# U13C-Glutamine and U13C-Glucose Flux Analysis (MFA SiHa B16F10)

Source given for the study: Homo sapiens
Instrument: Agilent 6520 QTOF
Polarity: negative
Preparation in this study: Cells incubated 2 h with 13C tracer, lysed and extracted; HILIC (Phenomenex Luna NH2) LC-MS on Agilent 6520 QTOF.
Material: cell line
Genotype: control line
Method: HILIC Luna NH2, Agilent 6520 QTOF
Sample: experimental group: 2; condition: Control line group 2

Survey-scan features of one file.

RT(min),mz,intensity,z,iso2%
4.57,212.082,2.1e3,-,-
4.58,386.819,1.4e3,-,-
4.63,862.550,4.2e3,-,-
4.65,138.019,4.3e3,-,-
4.65,198.074,3.3e3,-,-
4.65,213.084,2.9e3,-,-
4.65,290.038,2.2e3,-,-
4.67,271.227,4.0e3,-,-
4.67,848.589,1.4e3,-,-
4.68,837.539,2.8e3,-,-
4.68,387.183,1.9e3,-,-
4.70,376.180,2.0e3,-,-
4.70,283.181,1.7e3,-,-
4.70,594.509,1.6e3,-,-
4.70,239.019,1.1e3,-,-
4.73,843.576,2.2e3,-,-
4.73,256.131,1.6e3,-,-
4.73,253.215,1.3e3,-,-
4.73,152.039,1.2e3,-,-
4.73,333.118,1.1e3,-,-
4.75,245.090,1.4e3,-,-
4.75,845.574,1.4e3,-,-
4.75,240.083,1.2e3,-,-
4.75,273.103,1.1e3,-,-
4.77,365.125,1.0e3,-,-
4.78,897.619,1.5e3,-,-
4.78,286.104,1.4e3,-,-
4.78,352.855,1.2e3,-,-
4.78,354.853,1.1e3,-,-
4.78,900.627,1.0e3,-,-
4.78,534.486,1.0e3,-,-
4.80,388.815,1.6e3,-,-
4.80,849.580,1.3e3,-,-
4.80,795.555,1.2e3,-,-
4.80,534.491,1.1e3,-,-
4.82,793.563,2.6e3,-,-
4.82,850.607,1.8e3,1,-
4.83,367.090,2.1e3,-,-
4.83,283.187,1.6e3,-,-
4.83,848.600,1.4e3,-,-
4.83,311.142,1.2e3,-,-
4.83,365.119,1.0e3,-,-
4.85,599.231,3.9e3,1,-
4.85,840.562,3.2e3,1,-
4.85,792.548,1.9e3,-,-
4.85,248.077,1.2e3,-,-
4.85,173.117,1.1e3,-,-
4.87,158.126,3.7e3,-,-
4.87,272.104,2.5e3,-,-
4.87,794.568,1.6e3,-,-
4.87,898.621,1.3e3,-,-
4.87,846.573,1.2e3,-,-
4.87,214.052,1.1e3,-,-
4.88,1176.235,3.6e3,-,-
4.88,691.979,1.8e3,-,-
4.88,156.064,1.6e3,-,-
4.90,318.119,2.3e3,-,-
4.90,849.562,2.0e3,-,-
4.90,281.117,1.7e3,-,-
4.90,844.571,1.7e3,-,-
4.90,247.046,1.1e3,-,-
4.92,738.507,2.7e3,1,-
4.92,317.137,2.4e3,-,-
4.92,352.154,2.4e3,-,-
4.92,93.035,1.9e3,-,-
4.92,479.174,1.5e3,-,-
4.93,923.649,1.0e3,-,-
4.95,318.115,2.8e3,-,-
4.95,850.595,2.0e3,-,-
4.95,235.180,1.7e3,-,-
4.95,895.605,1.6e3,1,-
4.95,874.606,1.2e3,-,-
4.95,233.059,1.0e3,-,-
4.97,924.646,1.1e3,-,-
4.98,876.628,1.2e3,1,44
4.98,222.037,1.0e3,-,-
5.00,166.076,3.9e3,-,-
5.00,790.554,3.5e3,1,-
5.00,873.609,1.9e3,-,-
5.00,821.571,1.8e3,-,-
5.00,795.559,1.2e3,-,-
5.02,338.037,2.1e3,-,-
5.02,352.853,1.1e3,-,-
5.02,360.119,1.0e3,-,-
5.03,317.130,2.9e3,-,-
5.03,366.119,2.1e3,-,-
5.03,261.082,1.7e3,-,-
5.03,177.042,1.3e3,-,-
5.05,349.151,3.2e3,-,-
5.05,212.075,1.8e3,-,-
5.05,767.533,1.7e3,1,42
5.05,741.519,1.1e3,1,-
5.05,415.155,1.0e3,-,-
5.07,310.143,3.4e3,-,-
5.07,869.590,2.0e3,1,-
5.07,346.141,1.6e3,-,-
5.08,816.573,2.9e3,1,-
5.08,819.581,2.8e3,-,-
5.08,315.141,2.5e3,-,-
5.08,725.515,1.4e3,-,-
5.10,287.102,1.8e3,-,-
5.10,315.251,1.2e3,-,-
5.12,103.055,1.3e3,-,-
5.13,820.584,1.6e3,-,-
5.13,818.567,1.6e3,-,-
5.13,895.609,1.5e3,-,-
5.13,152.042,1.1e3,-,-
5.13,921.630,1.0e3,-,-
5.15,388.161,1.9e3,-,-
5.15,374.134,1.8e3,-,-
5.15,336.123,1.4e3,-,-
5.15,845.592,1.2e3,-,-
5.15,513.156,1.2e3,-,-
5.17,406.148,3.7e3,-,-
5.17,310.138,2.9e3,-,-
5.17,465.166,2.4e3,-,-
5.17,714.508,1.8e3,1,-
5.17,483.176,1.7e3,-,-
5.17,241.038,1.6e3,-,-
5.17,331.263,1.2e3,-,-
5.17,740.520,1.2e3,-,-
5.18,1176.238,3.3e3,-,-
5.18,691.971,2.3e3,-,-
5.18,422.177,1.7e3,-,-
5.18,441.137,1.6e3,-,-
5.18,850.586,1.5e3,-,-
5.18,1030.013,1.2e3,-,-
5.18,958.971,1.1e3,-,-
5.20,335.114,3.3e3,-,-
5.20,342.149,2.8e3,-,-
5.20,484.221,2.0e3,-,-
5.20,374.124,1.9e3,-,-
5.20,422.179,1.5e3,-,-
5.20,336.124,1.4e3,-,-
5.20,901.587,1.3e3,-,-
5.20,148.153,1.1e3,-,-
5.22,424.184,3.1e3,-,-
5.22,407.162,2.3e3,-,-
5.22,483.194,1.3e3,-,-
5.22,492.195,1.0e3,-,-
5.23,384.149,3.0e3,1,-
5.23,391.145,2.2e3,-,-
5.23,287.100,1.7e3,-,-
5.23,282.040,1.7e3,-,-
5.23,386.154,1.2e3,-,-
5.23,331.121,1.0e3,-,-
5.25,193.053,4.3e3,-,-
5.25,488.178,1.4e3,1,-
5.25,377.149,1.4e3,-,-
5.25,821.569,1.2e3,-,-
5.28,247.044,1.5e3,-,-
5.28,352.077,1.1e3,-,-
5.30,323.107,2.5e3,-,-
5.30,374.130,2.2e3,-,-
5.30,142.066,1.7e3,-,-
5.32,867.581,3.9e3,1,-
5.32,429.160,2.4e3,-,-
5.32,261.064,1.4e3,-,-
5.32,174.017,1.1e3,-,-
5.33,225.066,3.4e3,-,-
5.33,641.210,2.7e3,1,30
5.33,246.075,2.4e3,-,-
5.33,171.135,1.9e3,-,-
5.33,260.058,1.1e3,-,-
5.33,369.113,1.0e3,-,-
5.35,150.041,3.0e3,-,-
5.35,557.238,2.8e3,-,-
5.35,535.218,1.8e3,-,-
5.35,352.146,1.8e3,-,-
5.35,520.181,1.5e3,-,-
5.37,356.137,2.1e3,-,-
5.37,299.073,1.7e3,-,-
5.37,399.115,1.4e3,-,-
5.37,375.147,1.0e3,-,-
5.38,487.175,4.0e3,-,-
5.38,387.168,3.2e3,-,-
5.38,463.195,2.7e3,-,-
5.38,415.155,2.4e3,-,-
5.38,212.077,1.4e3,-,-
5.38,377.058,1.2e3,-,-
5.40,233.091,2.8e3,-,-
5.40,366.115,2.8e3,-,-
5.40,159.095,1.2e3,-,-
5.40,291.103,1.2e3,-,-
5.40,241.076,1.2e3,-,-
5.40,445.126,1.1e3,-,-
5.42,824.580,1.9e3,1,-
5.42,341.125,1.2e3,-,-
5.43,318.109,3.2e3,-,-
5.43,408.159,1.6e3,-,-
5.43,388.164,1.4e3,-,-
5.43,355.132,1.2e3,-,-
5.45,360.117,2.2e3,-,-
5.45,726.524,1.6e3,-,-
5.45,331.265,1.6e3,-,-
5.47,143.107,4.0e3,-,-
5.47,724.518,3.5e3,-,-
5.47,188.037,1.2e3,-,-
5.47,338.042,1.1e3,-,-
5.48,481.078,1.5e3,-,-
5.48,329.185,1.1e3,-,-
5.50,725.522,3.9e3,-,-
5.50,230.137,1.7e3,-,-
5.50,197.020,1.1e3,-,-
5.52,329.106,2.3e3,-,-
5.52,386.158,1.3e3,-,-
5.52,315.142,1.3e3,-,-
5.52,159.098,1.1e3,-,-
5.53,125.022,1.8e3,-,-
5.53,256.097,1.4e3,-,-
5.53,374.168,1.1e3,-,-
5.55,1176.233,3.2e3,-,-
5.55,237.090,2.1e3,-,-
5.55,461.190,1.8e3,-,-
5.55,691.972,1.7e3,-,-
5.55,256.238,1.5e3,-,-
5.55,331.268,1.5e3,-,-
5.55,958.961,1.0e3,-,-
5.58,115.044,2.8e3,-,-
5.58,291.106,1.1e3,-,-
5.58,346.086,1.0e3,-,-
5.60,842.586,1.6e3,-,-
5.60,247.044,1.1e3,-,-
5.60,853.599,1.1e3,-,-
5.62,751.538,4.2e3,-,-
5.62,240.080,2.6e3,-,-
5.62,502.201,2.3e3,-,-
5.62,223.046,1.5e3,-,-
5.62,851.599,1.4e3,-,-
5.62,330.105,1.2e3,-,-
5.62,294.108,1.0e3,-,-
5.63,177.041,1.8e3,-,-
5.63,148.154,1.2e3,-,-
5.65,416.149,1.6e3,-,-
5.65,386.154,1.4e3,-,-
5.65,241.037,1.1e3,-,-
5.65,341.122,1.1e3,-,-
5.65,230.046,1.1e3,-,-
5.67,350.089,1.5e3,-,-
5.67,843.591,1.1e3,-,-
5.68,372.114,2.4e3,-,-
5.68,171.102,2.4e3,-,-
5.68,436.159,1.5e3,-,-
5.68,282.036,1.0e3,-,-
5.70,334.127,3.9e3,-,-
5.70,564.214,1.8e3,-,-
5.70,275.104,1.1e3,-,-
5.72,826.592,2.6e3,-,-
5.72,850.596,2.1e3,-,-
5.73,359.119,3.4e3,-,-
5.73,777.568,1.4e3,-,-
5.73,390.171,1.3e3,-,-
5.73,188.035,1.2e3,-,-
5.75,1176.233,3.4e3,-,-
5.75,261.059,2.7e3,-,-
5.75,177.039,1.4e3,-,-
5.77,371.112,3.9e3,-,-
5.77,217.028,2.6e3,-,-
5.77,284.269,1.4e3,-,-
5.78,239.023,2.7e3,-,-
5.78,329.102,1.8e3,-,-
5.78,807.581,1.7e3,1,-
5.78,567.220,1.0e3,-,-
5.80,201.037,3.1e3,-,-
5.80,256.234,1.3e3,-,-
5.80,137.023,1.2e3,-,-
5.82,345.090,3.9e3,-,-
5.82,752.539,2.5e3,-,-
5.82,141.016,2.4e3,-,-
5.82,827.597,1.7e3,-,-
5.82,432.142,1.4e3,-,-
5.82,275.106,1.3e3,-,-
5.83,372.110,2.2e3,-,-
5.83,373.160,2.0e3,-,-
5.85,468.154,1.5e3,-,-
5.87,830.590,1.6e3,-,-
5.87,335.133,1.4e3,-,-
5.87,291.102,1.0e3,-,-
5.88,804.575,2.0e3,-,-
5.88,182.049,1.1e3,-,-
5.90,774.546,3.3e3,-,-
5.90,174.056,1.9e3,-,-
5.92,1176.236,2.9e3,-,-
5.92,310.119,1.9e3,-,-
5.92,284.265,1.2e3,-,-
5.92,320.132,1.0e3,-,-
5.93,806.565,1.1e3,-,-
5.95,831.593,1.1e3,-,-
5.97,829.598,1.6e3,-,-
5.97,805.580,1.3e3,-,-
5.97,546.132,1.0e3,-,-
5.98,373.165,2.1e3,-,-
5.98,753.544,1.6e3,-,-
5.98,320.126,1.2e3,-,-
5.98,192.058,1.1e3,-,-
6.00,416.144,2.1e3,-,-
6.00,828.582,1.5e3,-,-
6.00,247.046,1.2e3,-,-
6.03,468.159,1.6e3,-,-
6.03,233.089,1.5e3,-,-
6.05,852.607,3.4e3,1,51
6.05,348.149,1.3e3,-,-
6.05,392.290,1.1e3,-,-
6.05,131.084,1.0e3,-,-
6.07,329.096,1.4e3,-,-
6.07,156.945,1.3e3,-,-
6.08,1176.234,4.2e3,-,-
6.08,345.089,3.7e3,-,-
6.08,120.038,3.4e3,-,-
6.08,237.091,2.2e3,-,-
6.08,119.136,1.6e3,-,-
6.08,118.042,1.4e3,-,-
6.08,868.601,1.2e3,-,-
6.10,830.593,1.6e3,-,-
6.10,253.017,1.1e3,-,-
6.12,465.168,1.8e3,-,-
6.12,855.610,1.7e3,-,-
6.12,662.234,1.6e3,-,-
6.13,725.527,1.1e3,-,-
6.15,373.160,1.6e3,-,-
6.15,802.588,1.0e3,-,-
6.18,344.104,1.7e3,-,-
6.18,352.140,1.3e3,-,-
6.18,258.920,1.2e3,-,-
6.20,468.154,1.4e3,-,-
6.20,828.590,1.2e3,-,-
6.22,256.234,1.1e3,-,-
6.25,661.267,1.7e3,-,-
6.25,173.095,1.5e3,-,-
6.25,833.594,1.1e3,-,-
6.27,177.039,1.2e3,-,-
6.28,291.105,1.1e3,-,-
6.28,329.095,1.0e3,-,-
6.28,146.081,1.0e3,-,-
6.30,171.138,1.2e3,-,-
6.32,391.126,2.4e3,-,-
6.32,284.267,1.2e3,-,-
6.32,272.103,1.2e3,-,-
6.33,292.888,1.2e3,-,-
6.33,387.169,1.2e3,-,-
6.33,326.031,1.1e3,-,-
6.37,229.093,2.5e3,-,-
6.37,334.125,1.5e3,-,-
6.37,173.097,1.4e3,-,-
6.37,344.095,1.4e3,-,-
6.38,599.315,2.1e3,-,-
6.38,217.029,1.7e3,-,-
6.38,435.148,1.1e3,-,-
6.40,802.601,1.1e3,1,-
6.42,373.167,1.6e3,-,-
6.42,285.044,1.3e3,-,-
6.42,388.131,1.2e3,-,-
6.43,413.169,1.7e3,-,-
6.43,352.139,1.6e3,-,-
6.43,256.234,1.2e3,-,-
6.43,431.114,1.1e3,-,-
6.47,391.123,3.1e3,-,-
6.47,223.049,2.4e3,-,-
6.47,174.956,1.7e3,-,-
6.47,442.143,1.6e3,-,-
6.47,334.134,1.6e3,-,-
6.47,736.527,1.4e3,1,-
6.48,168.041,1.3e3,-,-
6.48,435.156,1.3e3,-,-
6.50,174.015,3.7e3,-,-
6.50,790.542,3.3e3,1,-
6.50,321.108,3.1e3,-,-
6.50,289.061,1.9e3,-,-
6.50,432.145,1.9e3,1,-
6.50,635.208,1.2e3,1,71
6.50,684.599,1.2e3,-,-
6.52,256.095,3.3e3,-,-
6.52,367.242,1.2e3,-,-
6.52,600.313,1.1e3,1,-
6.52,125.002,1.0e3,-,-
6.53,317.120,4.1e3,-,-
6.53,136.936,3.2e3,-,-
6.53,428.109,1.4e3,-,-
6.55,792.567,4.3e3,-,-
6.55,321.107,3.6e3,-,-
6.55,443.131,2.2e3,1,-
6.55,325.033,1.4e3,-,-
6.55,375.135,1.1e3,-,-
6.57,247.042,2.9e3,1,-
6.57,164.034,2.4e3,-,-
6.57,197.021,2.1e3,-,-
6.57,177.042,1.8e3,-,-
6.58,441.132,3.6e3,-,-
6.58,795.576,2.5e3,-,-
6.58,176.982,1.4e3,-,-
6.58,156.944,1.1e3,-,-
6.58,243.175,1.0e3,-,-
6.60,793.572,2.5e3,-,-
6.60,824.599,1.7e3,-,-
6.60,797.571,1.3e3,-,-
6.62,174.055,2.3e3,-,-
6.62,173.095,1.9e3,-,-
6.62,243.082,1.9e3,-,-
6.62,118.040,1.1e3,-,-
6.62,138.018,1.0e3,-,-
